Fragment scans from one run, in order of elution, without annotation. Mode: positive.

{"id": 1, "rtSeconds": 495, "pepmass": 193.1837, "mz": [58.065,83.060,102.073,105.070,106.073,111.055,115.964,133.065,133.975,134.060,134.068,134.081,135.080,147.117,148.087,156.991,165.113,175.148], "I": [361,221,131,105,149,90,383,366,447,653,999,599,141,89,98,172,100,84]}

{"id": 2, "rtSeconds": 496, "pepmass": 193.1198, "mz": [58.065,83.060,102.073,105.070,106.073,115.964,133.065,133.975,134.060,134.068,134.081,135.080,148.087,156.991,165.113,168.008,176.082,193.118], "I": [274,212,140,123,165,429,365,541,849,999,609,141,93,225,152,105,98,249]}

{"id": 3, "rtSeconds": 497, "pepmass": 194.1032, "mz": [58.065,91.113,102.055,110.071,121.059,135.044,138.993,148.097,148.112,149.060,152.082,152.107,162.009,166.086,176.070,176.082,176.107,192.055], "I": [421,70,47,65,47,999,282,45,68,122,52,148,80,136,93,45,234,125]}

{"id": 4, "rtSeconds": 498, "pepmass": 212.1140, "mz": [59.061,91.113,108.081,112.112,124.112,153.138], "I": [44,60,181,112,80,999]}

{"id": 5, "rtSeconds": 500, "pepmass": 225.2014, "mz": [59.060,61.075,81.070,84.081,85.076,88.058,91.113,100.112,104.071,122.081,125.071,138.122,178.164,180.102,184.889,201.930,202.013,207.149], "I": [299,149,179,396,139,380,999,213,153,133,263,264,155,266,246,255,133,151]}

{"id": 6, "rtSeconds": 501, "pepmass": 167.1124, "mz": [59.061,69.045,81.045,107.085,109.067,109.076,121.101,122.071,123.079,124.087,125.071,139.098,144.032,149.023,149.071,149.096,150.055,150.094], "I": [172,95,540,220,234,109,110,999,131,229,102,461,116,121,334,157,488,118]}

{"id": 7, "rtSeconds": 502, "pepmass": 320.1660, "mz": [91.054,128.953,137.060,141.078,154.086,182.081,234.917], "I": [112,999,45,74,217,376,115]}

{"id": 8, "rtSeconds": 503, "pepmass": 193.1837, "mz": [58.065,83.060,102.073,111.055,115.964,133.065,133.975,134.060,134.068,134.081,135.080,147.117,148.087,156.991,165.113,175.112,176.082,184.001], "I": [120,319,235,118,636,157,686,296,372,999,129,125,134,287,209,112,118,118]}

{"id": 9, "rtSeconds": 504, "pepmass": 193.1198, "mz": [83.060,88.076,102.073,105.070,115.964,122.071,133.975,134.060,134.068,134.081,135.080,147.117,156.991,165.113,175.108,175.148,176.082,193.119], "I": [353,132,236,120,555,136,612,248,288,999,143,136,277,227,138,124,132,359]}

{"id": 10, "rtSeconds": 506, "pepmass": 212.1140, "mz": [91.054,91.113,106.051,106.068,108.081,112.112,124.112,130.123,138.122,140.991,153.138,154.114,165.160,168.093,170.117,183.112,194.117,212.111], "I": [121,699,118,74,935,139,70,149,706,112,999,119,88,145,68,123,81,188]}

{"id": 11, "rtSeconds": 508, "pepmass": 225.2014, "mz": [59.060,62.982,84.081,86.060,88.058,91.113,100.112,104.071,122.984,125.071,135.080,138.122,180.102,184.889,196.174,201.929,202.013,207.149], "I": [147,316,999,233,147,777,431,422,269,426,221,206,437,346,233,639,259,357]}

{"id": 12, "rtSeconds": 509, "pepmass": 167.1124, "mz": [59.061,69.045,81.045,107.086,109.065,109.067,121.076,121.101,122.071,124.087,139.098,140.082,144.032,149.023,149.026,149.071,149.096,150.055], "I": [144,179,531,373,216,177,183,219,999,235,840,172,177,243,173,449,265,875]}

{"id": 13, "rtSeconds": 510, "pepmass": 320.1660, "mz": [91.054,109.065,128.953,137.060,141.079,154.086,182.081,228.232,234.918,320.170], "I": [104,46,999,41,60,161,297,43,139,44]}

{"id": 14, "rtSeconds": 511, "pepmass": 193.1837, "mz": [69.070,83.060,92.117,102.073,111.055,115.964,119.086,133.065,133.975,134.060,134.068,134.081,151.112,156.991,165.113,170.024,175.087,176.082], "I": [101,395,103,283,109,564,103,118,513,238,153,999,99,215,170,100,103,103]}

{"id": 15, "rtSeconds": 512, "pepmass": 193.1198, "mz": [74.078,83.060,102.073,107.086,115.964,133.101,133.975,134.060,134.081,135.080,136.112,147.117,148.087,156.991,165.113,168.008,176.082,193.118], "I": [136,315,310,184,601,150,607,248,999,134,134,152,168,252,312,162,142,497]}

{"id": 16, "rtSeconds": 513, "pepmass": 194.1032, "mz": [58.065,60.081,72.081,91.113,95.060,121.059,135.044,138.993,148.112,149.060,152.082,152.107,162.008,166.086,176.107,177.102,177.138,192.055], "I": [354,43,46,257,67,52,999,205,68,134,51,58,49,137,253,53,70,150]}

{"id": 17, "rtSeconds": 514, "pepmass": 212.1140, "mz": [91.113,108.081,138.122,153.139,165.160], "I": [722,109,999,44,168]}

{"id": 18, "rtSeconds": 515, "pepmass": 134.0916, "mz": [72.081,79.054,80.049,81.070,86.096,87.074,87.082,90.091,93.045,106.065,107.060,116.107], "I": [97,44,82,430,999,180,118,67,92,56,304,171]}

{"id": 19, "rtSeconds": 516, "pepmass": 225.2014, "mz": [62.982,83.060,84.081,85.076,86.060,91.113,95.085,100.112,104.071,109.101,122.081,124.087,125.071,137.096,180.102,197.096,207.113,207.149], "I": [89,163,999,169,165,297,92,307,297,92,194,89,229,163,278,147,150,162]}

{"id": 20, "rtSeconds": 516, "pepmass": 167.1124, "mz": [59.061,69.045,81.045,93.070,107.085,109.065,121.076,121.101,122.071,124.087,125.107,139.086,139.098,144.032,149.023,149.071,149.096,150.055], "I": [159,152,488,150,363,277,212,218,930,257,200,169,999,193,232,524,273,884]}

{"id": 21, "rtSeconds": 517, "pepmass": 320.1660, "mz": [58.065,70.969,91.054,104.071,109.065,115.088,126.091,128.953,137.060,141.079,154.086,182.081,183.016,186.026,219.142,228.232,320.161,320.170], "I": [181,88,380,73,184,89,76,439,78,271,860,999,94,98,195,101,87,81]}

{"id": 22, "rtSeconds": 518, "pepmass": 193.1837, "mz": [83.060,88.076,89.071,95.060,102.073,115.964,116.071,133.975,134.060,134.081,134.119,147.117,148.087,150.128,156.991,165.113,175.087,175.148], "I": [251,93,76,73,216,345,101,302,96,999,101,101,77,81,159,142,82,114]}

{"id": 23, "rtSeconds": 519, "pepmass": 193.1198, "mz": [69.070,83.060,88.076,92.117,95.060,102.073,111.055,115.964,116.071,133.975,134.081,147.117,156.991,165.113,175.042,175.086,175.112,193.118], "I": [116,268,81,122,101,298,95,370,80,383,999,102,166,156,83,103,114,333]}

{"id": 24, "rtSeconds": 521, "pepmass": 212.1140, "mz": [91.113,108.081,138.122,165.160], "I": [758,150,999,179]}

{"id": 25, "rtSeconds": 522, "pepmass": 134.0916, "mz": [72.081,80.049,81.070,86.096,87.074,87.082,93.045,106.065,107.060,116.072,116.107], "I": [131,74,332,999,201,143,76,72,233,43,213]}

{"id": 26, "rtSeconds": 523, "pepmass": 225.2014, "mz": [58.065,74.079,76.094,84.081,85.076,86.060,91.113,100.112,104.071,109.101,121.087,122.081,124.087,125.071,152.107,180.102,207.149,208.097], "I": [143,154,548,822,163,128,195,147,246,108,999,118,125,129,328,176,192,127]}

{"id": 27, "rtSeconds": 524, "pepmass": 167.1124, "mz": [81.045,81.070,93.070,107.085,109.065,121.076,121.101,122.071,125.071,125.107,139.087,139.098,140.082,144.032,149.023,149.071,149.096,150.055], "I": [352,149,172,406,253,155,226,764,148,153,198,999,184,245,206,566,268,669]}

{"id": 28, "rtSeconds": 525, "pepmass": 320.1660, "mz": [57.034,58.065,70.969,91.054,126.091,128.953,136.076,137.060,141.078,154.086,182.081,183.065,186.026,200.128,212.237,219.142,228.232,320.170], "I": [50,168,65,288,71,239,57,91,271,573,999,58,177,56,72,78,63,186]}

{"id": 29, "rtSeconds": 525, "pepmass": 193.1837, "mz": [81.045,83.060,88.076,102.074,107.086,115.964,116.071,133.975,134.081,134.119,148.087,148.135,156.991,165.113,168.008,175.042,175.148,176.082], "I": [105,231,109,351,98,321,129,385,999,126,145,94,217,185,111,127,115,103]}

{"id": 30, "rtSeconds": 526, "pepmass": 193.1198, "mz": [69.070,83.060,92.117,102.073,107.086,115.964,133.101,133.975,134.081,134.119,148.087,156.991,165.113,170.024,175.042,175.086,176.107,193.118], "I": [94,272,103,325,90,385,102,371,999,142,93,183,156,92,135,122,86,409]}

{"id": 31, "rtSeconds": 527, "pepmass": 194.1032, "mz": [58.065,60.081,91.113,95.060,135.044,138.993,140.991,148.112,149.060,152.082,162.009,166.086,176.070,176.082,176.107,177.102,177.132,192.055], "I": [325,66,230,71,999,358,47,121,125,49,60,149,83,64,343,49,53,168]}

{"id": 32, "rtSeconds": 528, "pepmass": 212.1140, "mz": [91.054,91.113,106.051,108.081,130.123,138.122,140.991,153.139,165.160], "I": [74,810,61,999,62,910,82,87,202]}

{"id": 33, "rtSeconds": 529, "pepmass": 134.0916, "mz": [72.081,80.049,81.070,86.096,87.074,87.082,90.091,93.045,106.065,107.060,116.107], "I": [157,98,366,999,243,141,69,105,49,245,249]}

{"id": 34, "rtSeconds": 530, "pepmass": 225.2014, "mz": [74.079,76.094,84.081,85.076,91.113,100.112,104.071,121.087,122.081,124.087,125.071,126.092,152.107,180.102,201.929,202.038,207.149,208.097], "I": [95,410,440,96,121,120,172,999,126,100,84,108,135,88,125,127,99,83]}

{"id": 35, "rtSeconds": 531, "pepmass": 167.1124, "mz": [69.045,81.045,107.085,109.065,121.016,121.076,121.101,122.071,125.071,139.087,139.098,144.032,149.023,149.071,149.096,150.055,150.102,167.109], "I": [303,433,471,368,193,287,238,845,208,193,999,358,292,686,360,776,605,439]}

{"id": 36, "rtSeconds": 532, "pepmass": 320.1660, "mz": [58.065,70.968,91.054,109.065,115.088,128.953,141.078,154.086,182.081,218.139,219.142,228.232,232.085,233.048,234.918,235.054,302.175,320.170], "I": [161,51,393,52,277,565,239,538,999,207,204,65,43,79,59,83,62,59]}

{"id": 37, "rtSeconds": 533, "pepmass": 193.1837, "mz": [74.079,83.060,92.117,95.060,102.073,115.964,122.071,122.096,133.101,133.975,134.081,134.119,147.117,156.991,165.113,168.008,175.112,176.082], "I": [303,352,120,97,402,405,120,178,103,387,999,156,127,158,168,103,140,134]}

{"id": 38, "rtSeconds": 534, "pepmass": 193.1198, "mz": [72.081,74.078,83.060,88.076,92.117,95.060,102.073,115.964,122.096,133.975,134.081,134.119,148.087,156.991,165.113,168.008,176.082,193.118], "I": [109,272,302,122,113,155,325,408,130,382,999,143,104,209,151,108,131,338]}

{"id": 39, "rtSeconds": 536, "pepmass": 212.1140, "mz": [88.058,91.054,91.113,108.081,130.123,135.067,138.122,140.991,148.134,154.086,165.160,195.143], "I": [55,48,148,999,58,268,124,66,64,41,117,146]}

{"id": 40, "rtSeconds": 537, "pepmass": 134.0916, "mz": [72.081,80.049,81.070,86.096,87.074,87.082,90.091,93.045,106.065,107.060,116.107], "I": [186,94,278,999,174,91,54,83,58,206,221]}

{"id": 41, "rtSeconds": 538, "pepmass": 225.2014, "mz": [62.982,74.078,76.094,84.081,85.076,88.980,91.113,104.071,121.087,122.081,125.071,126.092,163.036,180.102,201.929,202.038,207.149,216.017], "I": [316,114,702,873,173,114,195,172,999,132,141,309,363,148,164,293,188,201]}

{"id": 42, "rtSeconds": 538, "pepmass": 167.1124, "mz": [69.045,81.045,93.070,107.085,109.065,120.030,120.111,121.016,121.101,122.071,139.087,139.098,144.032,149.023,149.071,149.096,150.055,150.102], "I": [288,383,250,594,357,243,385,302,451,746,235,999,567,289,746,432,771,235]}

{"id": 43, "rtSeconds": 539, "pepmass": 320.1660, "mz": [58.065,70.969,91.054,96.995,104.070,128.953,137.060,141.078,154.086,182.081,218.138,219.142,228.232,231.016,245.060,262.134,320.161,320.170], "I": [150,78,262,63,79,741,80,233,399,999,266,413,243,71,83,93,80,86]}

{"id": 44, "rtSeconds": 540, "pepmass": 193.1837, "mz": [69.070,74.079,83.060,92.117,102.073,107.085,115.964,122.096,133.975,134.081,134.119,147.117,148.087,153.008,156.991,165.113,175.148,176.082], "I": [248,394,635,250,684,220,999,259,850,919,247,209,231,242,242,273,195,197]}

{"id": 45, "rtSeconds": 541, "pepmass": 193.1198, "mz": [74.078,83.060,88.076,92.117,102.073,115.964,122.096,133.975,134.081,134.119,138.993,148.087,148.135,153.008,156.991,165.113,175.042,176.082], "I": [328,603,200,229,768,754,355,999,877,195,200,239,213,276,490,423,193,199]}

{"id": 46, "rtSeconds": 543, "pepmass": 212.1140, "mz": [57.034,88.058,91.054,91.113,108.081,130.123,135.067,138.122,148.134,165.160,195.143], "I": [40,49,42,105,999,47,258,84,86,60,140]}

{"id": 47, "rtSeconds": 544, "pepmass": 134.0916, "mz": [72.081,80.049,81.070,86.096,87.074,87.082,93.045,107.060,116.107], "I": [94,80,227,999,144,58,44,202,108]}

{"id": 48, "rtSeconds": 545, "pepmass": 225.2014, "mz": [62.982,70.968,74.078,76.094,84.081,85.076,91.113,100.112,121.087,125.071,126.092,150.149,163.035,184.889,196.174,201.929,202.038,207.149], "I": [334,156,208,596,772,151,361,282,999,164,343,170,334,161,331,353,237,188]}

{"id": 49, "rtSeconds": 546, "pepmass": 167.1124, "mz": [69.045,93.070,107.086,109.065,109.076,121.016,121.076,121.101,122.071,125.071,139.027,139.098,144.032,149.023,149.071,149.096,150.055,162.043], "I": [250,184,555,231,185,440,257,398,410,234,390,462,999,435,387,297,229,424]}

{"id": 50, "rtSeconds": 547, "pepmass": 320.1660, "mz": [91.054,128.953,141.078,154.086,182.081,219.142,234.918,320.170], "I": [101,999,92,150,315,40,120,78]}

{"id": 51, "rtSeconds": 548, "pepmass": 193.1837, "mz": [74.079,83.060,92.117,102.073,107.086,109.101,111.055,115.964,122.096,133.101,133.975,134.081,138.993,147.117,148.087,153.008,156.991,165.113], "I": [312,439,182,660,167,211,173,810,164,169,999,475,428,197,183,483,400,327]}

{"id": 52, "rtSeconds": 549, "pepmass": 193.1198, "mz": [74.079,83.060,92.117,102.073,115.964,133.975,134.081,134.119,135.117,138.993,147.117,148.087,153.008,156.991,165.113,175.112,175.148,176.082], "I": [372,518,270,610,999,992,612,247,178,491,185,273,716,450,329,204,210,189]}

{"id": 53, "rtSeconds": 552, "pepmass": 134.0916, "mz": [80.049,81.070,86.096,87.074,87.082,93.045,107.060,116.107], "I": [53,168,999,113,53,48,149,85]}

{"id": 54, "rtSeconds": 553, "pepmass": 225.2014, "mz": [62.982,74.078,76.094,83.085,84.081,91.113,95.086,100.112,104.071,121.087,126.092,163.036,163.075,180.102,184.889,201.929,202.038,216.017], "I": [92,85,624,83,999,186,153,334,145,889,191,152,88,215,287,310,177,194]}

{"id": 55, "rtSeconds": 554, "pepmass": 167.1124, "mz": [69.045,81.045,107.085,109.065,120.030,121.016,121.076,121.101,122.071,125.071,139.027,139.098,144.032,149.023,149.071,149.096,150.055,162.043], "I": [151,194,521,238,343,465,160,277,268,199,339,343,999,319,396,334,161,429]}

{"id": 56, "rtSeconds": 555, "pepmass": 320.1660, "mz": [91.054,128.953,141.078,154.086,182.081,234.918,320.170], "I": [99,999,54,115,195,105,70]}

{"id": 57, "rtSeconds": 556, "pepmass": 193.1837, "mz": [74.078,83.060,92.117,102.073,115.964,133.975,134.081,134.119,138.993,147.117,148.087,153.008,156.991,162.009,165.113,175.112,176.024,184.001], "I": [302,343,180,591,755,698,302,228,510,193,151,999,209,139,349,155,211,162]}

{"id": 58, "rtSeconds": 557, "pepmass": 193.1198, "mz": [74.078,83.060,102.073,107.085,115.964,133.101,133.975,134.081,134.119,138.993,147.117,148.087,153.008,156.990,165.113,175.087,176.024,176.107], "I": [233,549,417,288,692,177,742,434,182,612,239,200,999,433,316,176,221,188]}

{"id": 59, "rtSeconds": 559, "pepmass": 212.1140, "mz": [91.113,108.081,130.123,138.122], "I": [52,999,53,46]}

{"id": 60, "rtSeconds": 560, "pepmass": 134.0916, "mz": [72.081,80.049,81.070,86.096,87.074,87.082,107.060,116.107], "I": [41,51,152,999,80,42,101,59]}

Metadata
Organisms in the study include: Mus musculus, Saccharomyces cerevisiae
Instrument: Q Exactive Plus
Preparation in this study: Q Exactive Plus LC-MS, positive mode full-scan MS1.
Method: positive mode
Dataset: Raw data files for NetID manuscript
Repository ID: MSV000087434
